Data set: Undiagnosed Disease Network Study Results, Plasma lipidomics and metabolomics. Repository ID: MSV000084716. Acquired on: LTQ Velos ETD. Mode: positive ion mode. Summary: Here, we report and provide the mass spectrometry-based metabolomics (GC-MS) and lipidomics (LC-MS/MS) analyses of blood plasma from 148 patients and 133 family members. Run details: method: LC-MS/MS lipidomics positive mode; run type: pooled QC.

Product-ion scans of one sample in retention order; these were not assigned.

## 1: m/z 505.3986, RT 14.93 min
329.2512 (26), 362.2830 (14), 385.2734 (23), 391.2493 (17), 414.9341 (22), 422.7434 (15), 428.8175 (18), 445.1874 (40), 446.1281 (13), 447.1733 (62), 463.0238 (27), 467.3662 (14), 483.8064 (18), 487.5241 (104), 488.3381 (39), 489.0079 (22), 496.8200 (999), 497.5394 (155)

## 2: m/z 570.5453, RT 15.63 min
121.0612 (51), 123.1047 (50), 125.1003 (24), 135.0927 (98), 137.0859 (43), 149.1178 (60), 153.1971 (28), 158.1603 (43), 163.1706 (31), 225.1832 (482), 254.3024 (200), 271.3073 (71), 272.2964 (999), 328.3431 (135), 346.3582 (26), 496.5413 (130), 513.2734 (25), 514.3127 (144)

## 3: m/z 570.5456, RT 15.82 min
121.0532 (56), 123.1105 (61), 125.1142 (20), 135.0607 (110), 137.0992 (51), 144.1731 (17), 149.0634 (69), 151.1187 (37), 153.1519 (31), 158.1689 (32), 172.2194 (38), 225.1884 (453), 253.3139 (20), 254.3188 (225), 272.3129 (999), 328.3631 (128), 496.5734 (137), 514.5719 (34)

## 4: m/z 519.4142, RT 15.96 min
264.9260 (109), 266.0352 (50), 392.4103 (117), 393.3043 (131), 407.4223 (31), 435.1493 (57), 459.0559 (114), 461.3166 (80), 463.3842 (42), 475.2220 (37), 477.2888 (101), 482.4065 (36), 483.3839 (110), 501.4386 (999), 502.1890 (114), 508.4520 (39), 510.1321 (34), 511.5167 (76)

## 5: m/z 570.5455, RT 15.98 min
121.0530 (49), 123.0695 (48), 125.0475 (24), 135.0776 (104), 137.0812 (43), 149.1015 (60), 151.0977 (34), 153.0843 (26), 158.1813 (33), 163.2070 (32), 172.1823 (33), 207.1692 (43), 225.2115 (409), 254.2683 (195), 271.3195 (69), 272.2844 (999), 328.3349 (125), 496.5229 (114)

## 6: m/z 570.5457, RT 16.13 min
121.0583 (46), 123.1045 (55), 125.1335 (23), 135.0974 (85), 137.1173 (42), 149.1423 (59), 151.1534 (35), 153.1313 (20), 163.1484 (27), 207.2383 (45), 225.2291 (454), 226.2367 (17), 254.3077 (160), 271.3374 (86), 272.3326 (999), 273.3245 (19), 283.2946 (20), 328.3608 (131)

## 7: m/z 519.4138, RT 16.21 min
92.0265 (38), 133.0845 (45), 165.0672 (45), 214.9324 (45), 222.7890 (40), 251.2559 (123), 262.2524 (970), 263.2559 (999), 280.2625 (206), 281.2666 (294), 437.3371 (41), 501.4838 (201), 502.2197 (40)

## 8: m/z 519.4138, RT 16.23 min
237.2907 (16), 262.2812 (316), 263.2765 (410), 281.2822 (48), 384.4155 (21), 392.3644 (29), 393.2994 (27), 402.3935 (16), 407.2766 (21), 460.2780 (18), 461.2458 (39), 489.5523 (106), 491.4499 (18), 497.6973 (27), 500.5413 (97), 501.5092 (999), 502.5107 (41), 510.8239 (43)

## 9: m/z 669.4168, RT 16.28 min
357.0716 (50), 371.2915 (25), 396.9720 (23), 403.3145 (26), 542.3140 (43), 543.5021 (19), 544.5626 (88), 545.4449 (113), 584.2643 (49), 609.5594 (32), 610.8164 (109), 611.4283 (999), 627.9420 (34), 632.9980 (26), 650.7856 (59), 651.5828 (77), 652.4434 (27), 661.0092 (57)

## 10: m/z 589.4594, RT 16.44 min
250.1670 (32), 253.1720 (78), 263.3126 (34), 319.2077 (21), 401.3948 (20), 470.3362 (25), 504.1209 (27), 504.9553 (20), 507.0874 (42), 515.4065 (33), 529.5249 (75), 531.3540 (999), 546.2610 (23), 548.9434 (27), 559.7000 (24), 562.4645 (26), 570.5831 (23), 571.5601 (102)

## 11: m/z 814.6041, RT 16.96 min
131.0684 (13), 146.9817 (468), 184.0731 (323), 185.0777 (17), 315.0411 (15), 392.8275 (12), 427.2191 (17), 494.8824 (13), 502.3367 (16), 513.2346 (34), 558.3865 (14), 609.4856 (220), 631.4681 (999), 733.7076 (13), 755.4608 (139), 794.9744 (15), 796.3863 (14), 814.5990 (34)

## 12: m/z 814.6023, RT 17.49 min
184.0732 (999), 206.1850 (36), 258.3166 (35), 268.0863 (42), 370.8535 (37), 395.2010 (36), 407.3166 (37), 412.9794 (40), 446.5204 (34), 498.1375 (35), 502.3279 (299), 503.3293 (155), 524.3133 (82), 526.3180 (44), 550.1986 (33), 565.0408 (36), 648.9356 (34), 814.6056 (93)

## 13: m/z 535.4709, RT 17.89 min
121.0696 (172), 123.0664 (139), 125.1134 (40), 135.0427 (216), 137.0235 (88), 139.1740 (38), 149.1583 (85), 151.1149 (54), 165.1952 (42), 191.1366 (222), 209.1688 (875), 235.2775 (82), 253.1919 (664), 265.1910 (94), 461.4419 (143), 517.4784 (37), 526.8279 (169), 535.4778 (999)

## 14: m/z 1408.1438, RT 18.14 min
367.1833 (16), 685.6883 (30), 686.6388 (33), 703.7057 (895), 704.6299 (999), 705.6057 (195), 717.6637 (32), 718.6603 (40), 807.8137 (12), 886.2170 (49), 886.8176 (472), 887.7278 (715), 888.6974 (178)

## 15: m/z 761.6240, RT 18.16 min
184.0388 (999), 463.0014 (99), 478.4927 (107), 502.4626 (112), 523.3167 (343), 526.3361 (231), 578.4089 (134), 579.7472 (126), 599.5069 (285), 610.1497 (196), 620.0062 (98), 620.6343 (106), 634.0022 (319), 702.3862 (164), 703.4771 (470), 732.5136 (294), 743.5774 (484), 744.6342 (115)

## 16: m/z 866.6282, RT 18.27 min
422.9745 (51), 478.4299 (54), 528.0744 (47), 621.7645 (57), 725.6281 (81), 726.7322 (96), 733.6131 (49), 734.6652 (92), 735.7303 (170), 754.6114 (58), 755.6347 (157), 793.2657 (49), 806.8163 (127), 807.7377 (278), 808.7607 (999), 835.1091 (44), 848.7902 (192), 850.1073 (46)

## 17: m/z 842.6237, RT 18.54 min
184.0847 (72), 478.3588 (19), 524.6792 (12), 621.6336 (10), 745.6364 (12), 746.5974 (10), 782.7463 (37), 783.6802 (205), 784.6722 (999), 785.4926 (14), 804.6267 (674), 805.7371 (270), 812.1426 (40), 822.5330 (13), 825.5104 (25)

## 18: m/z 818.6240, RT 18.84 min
184.0334 (997), 532.5427 (16), 635.4653 (18), 656.6254 (12), 721.7048 (10), 759.5421 (195), 760.5939 (999), 780.5570 (220), 781.5415 (34), 801.6656 (38)

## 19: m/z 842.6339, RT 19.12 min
184.0564 (19), 586.3154 (15), 659.5588 (179), 701.1556 (11), 782.9836 (73), 783.5975 (999), 784.6610 (619)

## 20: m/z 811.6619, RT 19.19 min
184.0147 (999), 185.0231 (240), 186.0182 (109), 524.3527 (11), 750.6671 (11), 751.5958 (34), 752.5641 (13), 753.7142 (81)

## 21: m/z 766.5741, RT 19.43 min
184.0892 (999), 185.0342 (42), 480.4009 (27), 526.3894 (106), 527.3563 (21), 625.5984 (271), 626.5462 (83)

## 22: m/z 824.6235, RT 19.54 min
184.0553 (248), 185.1496 (47), 492.4833 (35), 504.4507 (19), 528.3781 (21), 625.5652 (86), 641.5789 (72), 683.8896 (28), 688.7973 (28), 700.7005 (24), 764.5330 (124), 765.5213 (993), 766.5879 (999), 788.6987 (48), 794.9426 (36), 806.7000 (36), 807.6655 (32), 815.1625 (38)

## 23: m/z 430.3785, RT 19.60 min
152.0832 (7), 164.0832 (253), 165.0908 (410), 166.0971 (6), 177.0910 (7), 205.1223 (84), 387.3259 (11), 430.3801 (999)

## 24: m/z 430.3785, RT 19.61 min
121.0429 (40), 136.0804 (83), 149.0804 (27), 152.1543 (24), 163.1922 (59), 164.1053 (755), 165.0988 (999), 166.1151 (82), 177.1960 (32), 191.1423 (41), 205.1846 (844), 219.2045 (52), 387.3832 (244), 401.3658 (68), 402.3879 (26), 411.4456 (61), 412.4265 (30), 415.4085 (29)

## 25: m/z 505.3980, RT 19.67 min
318.0027 (12), 336.9331 (11), 345.2654 (10), 371.0282 (20), 403.3540 (14), 407.2455 (12), 416.0624 (12), 417.7945 (16), 445.4018 (36), 446.3430 (49), 447.2731 (37), 463.7691 (14), 470.2975 (12), 487.4752 (102), 497.0411 (999)

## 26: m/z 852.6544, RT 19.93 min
184.0786 (47), 458.2606 (41), 465.8799 (48), 520.4949 (83), 668.7405 (46), 735.7704 (47), 749.5568 (58), 767.9282 (41), 770.6422 (47), 793.5120 (999), 794.6774 (887), 795.6512 (55), 816.7192 (62), 817.7749 (47), 823.6346 (41), 832.6041 (60), 833.7416 (110), 834.8054 (156)

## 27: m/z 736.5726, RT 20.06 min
124.9997 (25), 184.0732 (999), 185.0768 (251), 186.0775 (106)

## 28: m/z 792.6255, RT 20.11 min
184.0252 (652), 262.2731 (27), 506.4120 (12), 526.3083 (59), 587.6085 (11), 609.5235 (27), 612.6067 (45), 651.5444 (163), 732.5658 (86), 733.5541 (680), 734.5779 (999)

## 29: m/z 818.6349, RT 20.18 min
184.0607 (184), 552.4407 (12), 635.6096 (12), 690.0402 (11), 759.5503 (209), 760.6520 (999), 761.2923 (19)

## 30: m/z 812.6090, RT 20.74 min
184.0980 (999), 185.0365 (124), 186.0910 (13), 626.6777 (22), 627.5841 (27), 628.5852 (69), 751.6324 (98), 752.6082 (512), 753.6043 (34), 793.7822 (12)
